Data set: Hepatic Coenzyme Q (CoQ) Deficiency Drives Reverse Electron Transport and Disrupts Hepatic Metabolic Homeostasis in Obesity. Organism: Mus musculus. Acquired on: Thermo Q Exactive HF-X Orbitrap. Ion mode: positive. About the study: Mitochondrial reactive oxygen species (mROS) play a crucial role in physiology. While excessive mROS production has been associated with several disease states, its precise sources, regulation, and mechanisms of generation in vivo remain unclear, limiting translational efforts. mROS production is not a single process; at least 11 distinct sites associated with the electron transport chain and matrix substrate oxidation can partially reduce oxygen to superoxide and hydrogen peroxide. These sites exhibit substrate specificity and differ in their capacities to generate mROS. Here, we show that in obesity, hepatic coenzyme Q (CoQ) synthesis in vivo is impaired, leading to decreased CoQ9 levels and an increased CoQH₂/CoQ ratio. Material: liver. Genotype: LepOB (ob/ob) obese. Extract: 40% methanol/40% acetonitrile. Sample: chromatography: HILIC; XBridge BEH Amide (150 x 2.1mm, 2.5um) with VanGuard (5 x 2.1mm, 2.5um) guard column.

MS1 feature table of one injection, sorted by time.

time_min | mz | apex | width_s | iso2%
6.64 | 137.984 | 2.1e4 | 25 | -
6.66 | 308.886 | 3.1e4 | 17 | -
6.66 | 334.865 | 2.4e4 | 25 | -
6.66 | 440.829 | 1.4e4 | 10 | -
6.68 | 176.103 | 8.9e4 | 18 | -
6.68 | 176.023 | 2.7e4 | 26 | -
6.71 | 160.108 | 8.3e4 | 8 | -
6.71 | 402.883 | 1.8e4 | 22 | -
6.71 | 118.123 | 1.5e4 | 43 | -
6.73 | 207.088 | 1.7e5 | 11 | -
6.73 | 145.015 | 3.9e4 | 23 | -
6.73 | 160.097 | 3.3e4 | 21 | -
6.73 | 72.045 | 2.8e4 | 9 | -
6.73 | 178.108 | 2.5e4 | 16 | -
6.73 | 197.104 | 2.4e4 | 7 | -
6.73 | 119.086 | 1.7e4 | 43 | -
6.73 | 169.127 | 1.7e4 | 33 | -
6.73 | 118.065 | 1.6e4 | 47 | -
6.73 | 86.097 | 1.4e4 | 17 | -
6.75 | 132.066 | 1.4e5 | 21 | -
6.75 | 175.108 | 1.3e5 | 12 | -
6.75 | 213.064 | 2.8e4 | 7 | -
6.75 | 136.062 | 2.8e4 | 37 | -
6.75 | 204.123 | 2.0e4 | 78 | -
6.75 | 202.069 | 1.7e4 | 14 | -
6.78 | 217.130 | 1.7e5 | 6 | -
6.78 | 197.090 | 7.2e4 | 10 | -
6.78 | 190.144 | 4.6e4 | 11 | -
6.78 | 173.092 | 2.1e4 | 14 | -
6.78 | 213.153 | 1.4e4 | 42 | -
6.81 | 219.048 | 9.1e4 | 9 | -
6.81 | 132.077 | 7.6e4 | 16 | -
6.81 | 263.012 | 7.3e4 | 10 | -
6.81 | 148.097 | 4.3e4 | 14 | -
6.81 | 276.039 | 3.9e4 | 7 | -
6.81 | 275.005 | 3.4e4 | 7 | -
6.81 | 159.077 | 3.1e4 | 10 | -
6.81 | 346.994 | 2.7e4 | 9 | -
6.81 | 257.100 | 2.7e4 | 32 | -
6.81 | 184.090 | 2.5e4 | 14 | -
